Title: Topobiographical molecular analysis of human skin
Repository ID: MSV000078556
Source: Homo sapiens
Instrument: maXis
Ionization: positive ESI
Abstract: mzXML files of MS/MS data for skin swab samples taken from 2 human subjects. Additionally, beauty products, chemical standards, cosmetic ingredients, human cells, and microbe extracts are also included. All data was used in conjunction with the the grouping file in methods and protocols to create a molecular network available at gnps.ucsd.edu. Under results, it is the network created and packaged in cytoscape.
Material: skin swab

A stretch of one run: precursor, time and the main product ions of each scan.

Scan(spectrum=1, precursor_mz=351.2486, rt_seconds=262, peaks=[(115.076, 18), (140.118, 15), (142.080, 15), (155.102, 15), (167.103, 27), (183.066, 17), (222.139, 16), (223.135, 18), (256.158, 16), (293.214, 17), (293.268, 17), (333.182, 20), (335.225, 20), (349.201, 100)])

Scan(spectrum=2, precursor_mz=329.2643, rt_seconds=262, peaks=[(119.084, 16), (139.111, 24), (149.061, 89), (155.107, 17), (157.121, 75), (171.098, 19), (173.116, 26), (177.130, 19), (240.071, 19), (275.198, 26), (293.210, 100), (294.217, 18), (295.188, 19), (311.221, 62)])

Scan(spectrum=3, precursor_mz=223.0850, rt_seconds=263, peaks=[(105.035, 17), (116.969, 15), (121.003, 15), (128.054, 15), (130.044, 16), (133.011, 34), (147.115, 24), (151.023, 15), (152.953, 16), (165.122, 35), (179.069, 17), (190.999, 39), (207.032, 100), (208.035, 23)])

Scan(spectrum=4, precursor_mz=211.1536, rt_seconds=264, peaks=[(105.033, 48), (105.069, 17), (111.079, 10), (113.061, 11), (149.059, 100), (149.095, 13), (151.109, 19), (157.103, 16), (165.128, 10), (169.049, 9), (175.109, 21), (193.124, 45), (194.129, 12), (209.114, 12)])

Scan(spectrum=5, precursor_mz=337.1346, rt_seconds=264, peaks=[(110.097, 34), (111.044, 38), (121.102, 35), (147.115, 38), (199.156, 34), (207.102, 35), (210.107, 41), (213.102, 35), (215.026, 35), (241.204, 38), (248.202, 37), (257.121, 41), (287.104, 35), (335.185, 100)])

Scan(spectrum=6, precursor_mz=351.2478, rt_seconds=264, peaks=[(97.065, 27), (111.011, 30), (119.085, 44), (135.080, 33), (149.134, 29), (164.066, 48), (201.167, 26), (211.127, 26), (218.088, 26), (229.194, 26), (251.134, 27), (333.169, 37), (349.199, 100), (349.263, 27)])

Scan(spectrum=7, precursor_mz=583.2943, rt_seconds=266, peaks=[(127.077, 42), (133.084, 43), (143.087, 52), (149.097, 43), (157.104, 45), (189.102, 49), (201.127, 45), (249.183, 55), (267.152, 55), (438.229, 43), (523.223, 75), (549.350, 55), (552.294, 57), (581.358, 100)])

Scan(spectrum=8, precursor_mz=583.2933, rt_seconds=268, peaks=[(117.066, 66), (133.064, 70), (141.070, 68), (143.089, 70), (178.118, 68), (265.160, 68), (267.159, 80), (291.847, 68), (343.150, 80), (383.180, 66), (523.220, 84), (580.349, 95), (580.391, 91), (581.358, 100)])

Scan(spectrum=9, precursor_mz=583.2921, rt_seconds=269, peaks=[(102.067, 36), (175.087, 44), (261.107, 49), (276.140, 36), (277.223, 45), (371.206, 42), (385.188, 56), (394.227, 40), (523.218, 100), (549.314, 53), (565.338, 46), (580.341, 77), (581.317, 45), (581.362, 72)])

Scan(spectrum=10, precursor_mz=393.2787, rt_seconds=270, peaks=[(105.072, 46), (107.087, 30), (121.041, 100), (158.093, 31), (177.161, 31), (218.088, 30), (221.150, 43), (259.207, 31), (293.208, 46), (375.227, 93), (377.227, 43), (377.263, 49), (384.680, 30), (391.239, 63)])

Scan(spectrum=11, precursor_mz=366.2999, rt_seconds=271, peaks=[(149.128, 5), (158.082, 6), (205.197, 4), (210.114, 5), (221.156, 6), (239.145, 4), (243.097, 5), (256.101, 4), (270.100, 4), (298.199, 6), (320.272, 5), (348.252, 100), (349.256, 20), (350.257, 6)])

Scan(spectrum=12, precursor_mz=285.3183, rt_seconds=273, peaks=[(113.061, 15), (125.099, 16), (129.053, 25), (135.080, 22), (145.015, 15), (149.061, 15), (165.925, 15), (169.101, 16), (190.097, 21), (240.231, 100), (241.234, 33), (251.133, 16), (267.195, 29), (273.099, 16)])

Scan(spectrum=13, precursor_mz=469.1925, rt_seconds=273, peaks=[(109.096, 10), (119.086, 9), (131.087, 11), (173.119, 10), (213.082, 9), (261.110, 16), (265.156, 10), (312.133, 10), (327.155, 10), (331.235, 10), (342.666, 10), (428.136, 9), (451.262, 15), (467.277, 100)])

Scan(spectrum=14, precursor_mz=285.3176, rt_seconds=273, peaks=[(106.086, 70), (123.044, 17), (147.120, 18), (155.149, 17), (164.058, 21), (164.079, 20), (165.089, 16), (200.125, 19), (239.056, 19), (239.204, 18), (240.232, 100), (241.231, 39), (249.183, 33), (251.206, 17)])

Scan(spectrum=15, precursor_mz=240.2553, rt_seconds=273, peaks=[(96.090, 6), (105.034, 45), (106.037, 8), (121.102, 10), (153.061, 5), (153.100, 6), (163.075, 100), (164.078, 19), (183.172, 10), (184.173, 5), (189.103, 5), (204.071, 5), (211.124, 5), (220.075, 5)])

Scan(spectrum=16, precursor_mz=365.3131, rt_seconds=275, peaks=[(105.074, 46), (110.070, 68), (133.103, 46), (156.074, 51), (169.052, 44), (262.215, 59), (265.189, 61), (273.036, 46), (331.222, 46), (345.270, 46), (347.223, 54), (349.252, 100), (363.184, 63), (363.217, 63)])

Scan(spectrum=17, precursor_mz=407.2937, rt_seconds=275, peaks=[(111.082, 17), (121.038, 58), (122.038, 30), (139.050, 100), (157.065, 17), (165.145, 18), (189.128, 25), (212.183, 21), (240.244, 19), (288.116, 21), (382.262, 17), (389.243, 37), (390.250, 28), (405.267, 35)])

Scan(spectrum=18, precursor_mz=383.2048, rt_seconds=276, peaks=[(95.045, 43), (109.102, 44), (214.135, 100), (243.156, 48), (323.142, 59), (329.170, 59), (338.263, 64), (345.239, 44), (347.223, 56), (351.176, 64), (364.236, 79), (365.237, 64), (381.228, 57), (381.278, 75)])

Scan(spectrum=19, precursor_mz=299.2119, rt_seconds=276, peaks=[(105.063, 55), (106.073, 59), (109.100, 61), (121.103, 100), (132.031, 55), (133.063, 59), (152.069, 57), (195.044, 55), (205.161, 64), (228.914, 59), (232.123, 57), (240.231, 77), (257.245, 55), (261.112, 75)])

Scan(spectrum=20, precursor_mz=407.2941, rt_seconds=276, peaks=[(91.055, 6), (121.038, 23), (135.087, 6), (139.051, 52), (159.115, 6), (167.112, 6), (216.109, 6), (251.204, 7), (258.103, 6), (295.151, 8), (346.160, 6), (361.925, 7), (388.245, 6), (405.260, 100)])

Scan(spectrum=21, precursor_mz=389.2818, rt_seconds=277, peaks=[(105.073, 12), (119.082, 13), (121.039, 32), (122.044, 13), (139.050, 100), (163.073, 12), (165.063, 12), (234.087, 14), (245.132, 12), (277.216, 16), (291.195, 12), (369.204, 25), (383.842, 12), (387.205, 20)])

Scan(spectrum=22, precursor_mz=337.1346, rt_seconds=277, peaks=[(108.973, 35), (135.117, 35), (159.110, 36), (197.057, 39), (208.047, 45), (230.097, 43), (246.079, 35), (264.086, 33), (274.194, 75), (301.221, 48), (301.256, 33), (318.155, 35), (335.183, 100), (335.224, 75)])

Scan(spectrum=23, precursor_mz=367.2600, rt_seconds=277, peaks=[(101.061, 5), (151.995, 5), (171.116, 5), (189.109, 5), (195.133, 7), (207.148, 5), (261.186, 5), (329.246, 8), (332.815, 5), (347.251, 6), (349.214, 16), (350.213, 6), (365.134, 100), (365.229, 8)])

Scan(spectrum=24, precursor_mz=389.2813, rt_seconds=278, peaks=[(93.046, 13), (111.082, 9), (121.039, 48), (121.106, 9), (125.095, 9), (133.100, 9), (139.049, 100), (140.052, 23), (153.133, 9), (207.109, 15), (335.235, 10), (337.652, 9), (375.698, 9), (387.705, 10)])

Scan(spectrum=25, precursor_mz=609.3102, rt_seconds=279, peaks=[(105.066, 90), (143.082, 64), (143.111, 67), (147.116, 76), (221.097, 62), (249.150, 64), (279.122, 64), (302.174, 62), (337.102, 81), (449.194, 100), (502.299, 69), (549.217, 69), (607.420, 67), (609.315, 95)])

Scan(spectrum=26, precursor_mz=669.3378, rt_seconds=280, peaks=[(105.068, 47), (141.069, 87), (143.089, 57), (191.146, 40), (338.109, 44), (353.194, 100), (353.230, 53), (365.139, 69), (402.050, 46), (432.743, 38), (471.970, 42), (557.803, 38), (571.338, 42), (644.266, 38)])

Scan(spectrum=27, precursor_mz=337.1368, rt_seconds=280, peaks=[(106.062, 21), (121.063, 20), (125.097, 19), (133.100, 30), (203.061, 20), (204.094, 19), (223.138, 19), (247.210, 19), (249.008, 22), (253.157, 27), (261.182, 21), (294.025, 20), (335.181, 42), (335.219, 100)])

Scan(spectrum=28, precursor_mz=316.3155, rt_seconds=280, peaks=[(93.070, 8), (105.034, 48), (123.111, 8), (125.096, 10), (137.100, 8), (149.059, 100), (150.061, 11), (171.099, 16), (193.158, 9), (250.252, 12), (251.196, 9), (279.193, 49), (280.263, 30), (282.276, 10)])

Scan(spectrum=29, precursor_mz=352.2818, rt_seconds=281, peaks=[(93.043, 9), (105.073, 7), (107.085, 14), (121.035, 10), (135.078, 9), (142.049, 12), (144.067, 11), (156.064, 13), (198.108, 11), (229.194, 16), (250.094, 7), (333.218, 20), (334.237, 100), (335.241, 34)])

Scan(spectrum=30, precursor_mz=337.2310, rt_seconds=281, peaks=[(109.100, 18), (111.078, 16), (123.117, 20), (129.053, 16), (147.111, 20), (161.101, 18), (195.092, 16), (211.093, 16), (262.991, 16), (273.184, 16), (282.086, 17), (311.077, 16), (335.187, 24), (335.220, 100)])
